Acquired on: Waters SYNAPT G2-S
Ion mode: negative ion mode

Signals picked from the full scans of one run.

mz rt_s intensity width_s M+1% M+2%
149.061 206 6.8e3 17 - -
201.113 206 5.3e3 15 - -
285.133 206 4.8e3 17 - -
297.043 206 4.5e3 17 - -
204.066 210 8.6e4 12 - -
459.149 210 3.1e4 20 - -
481.130 210 8.8e3 15 - -
245.092 210 8.4e3 32 - -
431.226 210 7.2e3 37 - -
407.190 210 6.4e3 15 - -
283.118 210 5.3e3 15 - -
361.149 215 2.3e5 17 15 -
383.131 215 5.0e4 17 16 -
399.164 215 1.7e4 17 27 -
449.200 215 1.3e4 17 20 -
477.174 215 1.2e4 17 29 -
399.127 215 7.2e3 17 - -
453.175 215 5.3e3 20 - -
253.107 215 4.4e3 24 - -
347.169 215 4.3e3 29 - -
245.048 218 6.8e4 13 - -
385.185 218 1.0e4 21 - -
273.043 218 7.0e3 21 - -
425.179 218 6.3e3 17 - -
407.064 218 4.7e3 24 - -
269.139 218 3.5e3 21 - -
197.082 223 9.9e4 12 - -
219.064 223 4.7e4 17 - -
269.150 223 3.2e4 25 - -
153.092 223 3.0e4 12 - -
135.045 223 5.9e3 20 - -
141.092 223 5.9e3 25 - -
207.064 223 4.9e3 20 - -
185.082 223 4.7e3 17 - -
445.181 223 4.3e3 37 - -
245.139 223 3.8e3 25 - -
383.097 223 3.3e3 25 - -
387.201 226 2.8e4 17 - -
487.195 226 2.5e4 29 - -
313.092 226 1.4e4 29 - -
343.139 226 8.1e3 17 20 -
243.124 226 7.2e3 12 - -
381.118 226 7.0e3 12 - -
409.113 231 1.5e4 15 23 -
383.170 231 9.4e3 17 - -
447.222 231 7.5e3 20 - -
273.007 231 6.7e3 15 - -
413.142 231 5.3e3 45 - -
431.094 231 5.3e3 20 - -
193.050 231 4.3e3 20 - -
459.150 235 6.0e4 12 7 4
481.131 235 1.7e4 17 - -
283.118 235 1.1e4 17 - -
445.207 235 9.9e3 17 - -
335.134 235 5.4e3 29 - -
239.128 235 4.9e3 12 - -
377.144 235 4.4e3 20 22 87
755.272 235 3.9e3 29 - -
517.102 235 3.4e3 24 - -
465.136 238 4.3e4 20 21 5
385.168 238 3.2e4 12 - -
450.060 238 6.2e3 29 38 -
133.014 238 5.5e3 15 - -
417.063 238 5.1e3 20 - -
359.134 243 1.4e4 20 18 -
183.103 243 9.9e3 17 - -
429.176 243 7.8e3 17 23 -
207.102 243 6.6e3 20 - -
247.155 243 6.4e3 37 - -
245.139 243 5.6e3 17 - -
457.134 243 5.1e3 20 - -
222.974 243 4.8e3 12 - -
427.121 243 4.3e3 20 - -
389.217 243 4.0e3 13 - -
229.017 247 8.8e3 13 - -
419.131 247 4.6e3 17 - -
397.149 252 2.2e6 13 18 3
795.304 252 1.6e6 13 40 10
817.286 252 3.4e5 13 39 9
193.035 252 2.9e5 13 5 -
221.118 252 5.5e4 13 15 -
497.074 252 3.9e4 13 31 -
177.129 252 2.4e4 13 11 -
848.215 252 2.0e4 25 38 -
757.286 252 8.4e3 17 38 -
781.324 252 7.7e3 25 - -
103.004 252 5.3e3 13 - -
131.035 252 4.8e3 17 - -
343.085 252 3.8e3 25 - -
201.022 252 3.7e3 24 - -
175.025 255 1.4e5 17 6 -
113.025 255 7.0e4 17 5 1
831.265 255 2.5e4 12 41 27
809.282 255 2.4e4 12 36 -
807.267 255 2.3e4 17 - -
743.309 255 1.3e4 25 - -
829.250 255 5.6e3 20 37 -
287.150 255 4.9e3 17 - -
399.128 255 4.2e3 34 - -
496.066 255 3.8e3 25 - -
447.186 260 1.1e4 16 - -
265.107 260 7.0e3 24 - -
463.123 260 4.7e3 16 - -
241.108 260 3.8e3 37 - -
485.165 264 2.2e5 17 21 4
433.110 264 1.6e5 20 17 3
187.098 264 1.2e5 12 - -
125.097 264 2.2e4 17 - -
507.147 264 1.4e4 20 - -
209.080 264 1.3e4 12 - -
824.266 264 9.4e3 12 - -
471.186 264 7.2e3 17 - -
464.039 264 7.0e3 20 32 -
271.095 264 4.8e3 17 - -
133.014 264 4.1e3 20 - -
643.196 264 3.8e3 12 - -
501.097 264 3.4e3 29 - -
393.119 264 3.4e3 17 - -
572.252 267 3.5e4 12 29 -
259.028 267 1.2e4 12 - -
449.201 267 1.0e4 20 20 -
433.206 267 6.1e3 15 21 -
396.111 272 1.7e4 13 21 -
337.137 272 8.8e3 13 - -
385.149 272 8.2e3 20 16 -
183.103 272 4.5e3 20 - -
359.134 272 3.8e3 17 - -
445.189 272 3.6e3 25 - -
495.222 275 1.1e5 29 - -
389.090 275 1.5e4 12 - -
243.123 275 9.5e3 17 - -
389.144 275 8.2e3 17 20 -
246.074 275 7.6e3 24 34 -
370.132 275 5.5e3 22 - -
409.112 275 5.4e3 17 - -
153.092 275 3.4e3 17 - -
345.155 280 2.0e6 12 14 -
411.128 280 2.0e6 13 18 3
269.150 280 3.7e5 22 12 2
691.314 280 3.4e5 17 30 -
113.025 280 1.3e5 13 4 -
757.288 280 7.1e4 22 - -
743.309 280 4.7e4 17 - -
779.270 280 3.8e4 17 37 -
485.165 280 3.4e4 13 - -
445.079 280 2.2e4 17 28 -
361.149 280 9.6e3 17 - -
765.290 280 6.3e3 29 38 -
801.252 280 4.4e3 17 39 -
157.014 280 3.9e3 13 - -
370.077 280 3.3e3 17 - -
175.025 284 4.9e5 13 5 1
405.175 284 3.1e5 17 16 -
397.149 284 2.4e5 13 17 3
823.262 284 1.6e5 13 38 10
845.243 284 1.3e5 17 38 13
809.283 284 4.9e4 13 - -
193.035 284 4.7e4 13 7 -
511.052 284 2.9e4 17 31 10
235.097 284 2.8e4 17 14 -
257.079 284 2.6e4 17 14 -
795.303 284 2.5e4 25 - -
831.264 284 2.3e4 17 39 -
191.107 284 2.2e4 17 12 -
385.185 284 2.0e4 17 - -
445.206 284 1.3e4 17 21 -
839.290 284 1.0e4 12 - -
497.074 284 9.0e3 13 - -
221.118 284 9.0e3 17 - -
361.185 284 8.7e3 20 - -
189.092 284 6.5e3 17 - -
103.004 284 6.0e3 13 - -
811.289 284 5.6e3 17 - -
213.089 284 4.9e3 20 - -
449.107 284 4.2e3 12 - -
427.157 289 9.6e3 20 20 -
501.097 289 7.3e3 20 - -
368.080 289 5.5e3 12 - -
425.144 289 4.1e3 12 - -
510.044 289 3.4e3 24 - -
201.022 292 1.7e4 20 - -
363.165 292 9.5e3 17 19 -
340.085 292 6.1e3 12 - -
345.155 296 2.1e6 15 14 2
713.297 296 1.8e5 32 31 -
319.190 296 3.7e4 12 - -
217.017 296 1.0e4 12 - -
781.283 296 9.9e3 24 - -
269.139 296 8.7e3 15 - -
383.153 296 8.5e3 12 - -
616.277 296 6.6e3 20 - -
509.236 296 5.7e3 12 - -
383.170 296 5.2e3 12 24 71
444.070 296 4.6e3 24 - -
481.127 296 4.6e3 15 - -
267.123 301 3.5e3 24 - -
543.279 304 1.0e4 12 - -
409.113 304 9.1e3 21 - -
429.194 304 8.1e3 12 - -
199.097 304 5.5e3 25 - -
431.094 304 5.4e3 24 - -
389.090 309 1.1e5 12 15 -
385.185 309 5.9e4 17 19 -
225.076 309 2.5e4 13 - -
411.071 309 1.6e4 12 - -
283.118 309 9.6e3 13 - -
387.165 309 8.4e3 17 - -
453.172 309 6.5e3 25 - -
493.133 309 3.5e3 12 - -
513.231 312 3.1e4 20 25 -
329.069 312 1.4e4 13 - -
433.206 312 1.1e4 17 22 -
535.213 312 6.7e3 13 34 -
401.180 312 4.9e3 13 - -
389.144 312 4.0e3 17 - -
279.123 312 3.4e3 20 - -
425.180 317 8.6e4 12 22 -
477.102 317 3.5e4 17 24 5
398.126 317 3.3e4 15 21 -
338.069 317 3.0e4 15 - -
455.154 317 1.8e4 12 - -
493.167 317 1.3e4 15 - -
381.136 317 1.1e4 15 - -
361.149 317 9.9e3 15 19 -
258.113 317 8.8e3 15 - -
499.083 317 8.0e3 28 19 -
243.123 321 4.8e4 17 12 -
265.105 321 2.1e4 17 - -
229.017 321 7.5e3 15 - -
221.118 321 3.9e3 12 - -
397.149 324 9.1e4 12 16 -
419.131 324 1.9e4 12 18 -
343.084 324 1.6e4 15 - -
263.128 324 1.0e4 20 - -
273.170 324 9.6e3 28 10 -
447.222 324 4.4e3 15 - -
365.066 324 4.3e3 15 - -
509.237 329 7.3e3 13 - -
198.113 329 6.5e3 20 - -
141.092 329 5.0e3 20 - -
405.176 332 7.0e3 12 - -
383.170 332 5.5e3 17 - -
413.162 332 4.9e3 12 - -
396.110 332 3.7e3 20 - -
342.101 337 1.2e4 32 - -
285.043 337 7.4e3 17 - -
185.118 337 3.4e3 17 - -
543.279 341 7.3e4 20 - -
199.097 341 2.2e4 20 10 -
221.079 341 1.0e4 25 13 -
339.107 341 9.8e3 12 - -
383.133 341 6.7e3 20 16 -
203.129 341 6.5e3 15 - -
439.159 345 2.3e5 12 20 -
461.141 345 4.5e4 12 - -
473.143 345 3.0e4 20 26 -
407.190 345 1.5e4 15 - -
401.144 345 7.7e3 15 16 -
449.200 345 7.1e3 15 29 -
465.136 349 3.2e4 25 21 5
377.180 349 9.6e3 17 - -
533.123 349 4.3e3 33 - -
327.107 349 3.7e3 12 - -
347.170 352 7.4e4 15 - -
383.169 352 2.5e4 20 - -
385.185 352 1.1e4 17 - -
155.108 352 5.8e3 40 - -
415.157 352 5.2e3 20 - -
375.164 352 4.7e3 15 24 -
269.149 357 8.4e4 34 - -
409.147 357 8.9e3 17 - -
213.022 357 8.6e3 22 - -
273.133 357 4.7e3 25 - -
229.017 357 4.4e3 20 - -
397.149 361 5.1e5 29 17 3
193.035 361 1.0e5 17 6 -
198.113 361 9.4e4 24 - -
283.118 361 7.8e4 22 - -
363.165 361 2.7e4 29 - -
239.128 361 2.2e4 29 - -
443.173 361 9.5e3 12 - -
243.123 361 7.7e3 24 - -
287.148 361 4.9e3 37 - -
450.175 361 3.3e3 22 - -
541.263 366 9.9e5 17 26 7
495.222 366 1.5e5 17 - -
445.206 366 4.2e4 17 - -
413.216 366 2.9e4 22 23 -
609.250 366 2.7e4 17 - -
407.191 366 1.9e4 12 - -
448.160 366 1.5e4 13 - -
245.139 366 1.4e4 21 - -
427.160 366 6.6e3 22 - -
185.118 366 3.4e3 38 - -
503.190 369 9.1e4 17 25 -
439.159 369 6.1e4 13 - -
453.175 369 5.2e4 17 - -
387.201 369 4.6e4 17 - -
477.232 369 2.2e4 29 25 -
345.154 369 1.1e4 17 - -
431.226 369 1.0e4 29 - -
317.123 369 8.8e3 17 - -
271.154 369 8.1e3 21 12 -
449.144 369 7.7e3 24 - -
411.164 369 5.5e3 50 - -
309.133 369 5.0e3 21 - -
475.217 369 4.7e3 46 - -
435.186 369 4.2e3 29 - -
281.103 369 3.7e3 29 - -
263.128 369 3.5e3 29 - -
201.113 374 4.0e4 16 - -
431.191 374 3.9e4 16 21 -
537.232 374 3.9e4 21 31 -
167.108 374 2.2e4 16 - -
377.181 374 2.0e4 16 - -
508.212 374 1.8e4 16 - -
426.194 374 1.4e4 29 - -
246.075 374 9.4e3 34 27 -
223.096 374 7.1e3 21 - -
403.159 374 6.3e3 29 23 -
527.284 374 5.9e3 29 - -
351.056 374 5.3e3 29 - -
361.149 374 3.9e3 21 - -
499.214 374 3.7e3 24 - -
409.185 374 3.5e3 33 - -
462.176 378 2.6e5 29 - -
383.153 378 6.7e4 12 20 15
505.264 378 4.6e4 21 - -
221.118 378 2.7e4 24 - -
177.128 378 2.4e4 21 - -
289.105 378 2.1e4 16 - -
179.108 378 1.7e4 21 - -
271.121 378 1.2e4 29 - -
447.222 378 9.2e3 26 20 -
355.104 378 7.0e3 21 - -
183.103 378 6.4e3 41 - -
359.134 378 5.0e3 12 - -
221.082 378 4.8e3 24 - -
389.217 378 3.8e3 21 - -
433.207 381 5.9e5 12 18 -
525.269 381 1.1e5 12 - -
455.188 381 5.5e4 12 21 -
327.144 381 3.8e4 16 16 -
267.123 381 3.4e4 16 - -
213.113 381 2.8e4 16 - -
425.181 381 1.7e4 16 - -
395.133 381 1.6e4 12 - -
548.305 381 6.9e3 29 - -
483.257 381 5.5e3 41 - -
213.149 381 5.3e3 16 - -
257.175 381 3.4e3 21 - -
539.248 386 2.1e6 17 27 -
235.097 386 6.2e5 21 - -
387.165 386 2.6e5 17 17 -
273.170 386 2.7e4 17 - -
523.252 386 2.6e4 21 28 -
473.205 386 1.7e4 17 - -
295.165 386 1.5e4 17 - -
503.248 386 1.2e4 17 - -
405.176 386 8.3e3 17 24 -
299.186 386 5.9e3 21 - -
281.139 386 5.0e3 21 - -
525.231 386 3.5e3 26 - -
347.170 386 3.4e3 12 - -
521.238 386 3.3e3 26 - -
352.085 390 6.2e5 12 15 -
481.242 390 4.0e5 22 23 -
272.129 390 2.4e5 12 - -
464.300 390 1.3e5 17 - -
341.123 390 9.7e4 17 16 -
411.201 390 3.1e4 17 21 -
453.175 390 2.9e4 17 - -
165.092 390 2.9e4 17 - -
366.100 390 2.7e4 17 - -
257.139 390 2.0e4 13 - -
445.189 390 1.0e4 17 - -
507.207 390 9.9e3 17 - -
145.062 390 5.9e3 34 - -
286.144 390 5.8e3 41 - -
377.217 390 5.7e3 21 - -
359.170 390 4.8e3 21 - -
566.270 390 3.4e3 17 - -
531.279 390 3.3e3 26 - -
407.279 395 3.8e5 26 - -
651.384 395 1.9e5 17 - -
477.211 395 1.4e4 29 - -
269.139 395 1.0e4 17 - -
417.175 395 6.8e3 17 - -
403.196 395 3.9e3 38 30 -
523.216 395 3.7e3 17 - -
463.252 395 3.6e3 22 - -
528.262 399 8.7e5 17 27 7
343.139 399 2.8e5 13 14 -
479.227 399 1.7e5 17 - -
389.180 399 1.6e5 17 17 -
525.268 399 1.3e5 17 26 -
505.264 399 1.2e5 17 23 -
113.025 399 5.3e4 24 - -
167.108 399 4.5e4 17 - -
385.168 399 4.1e4 17 20 -
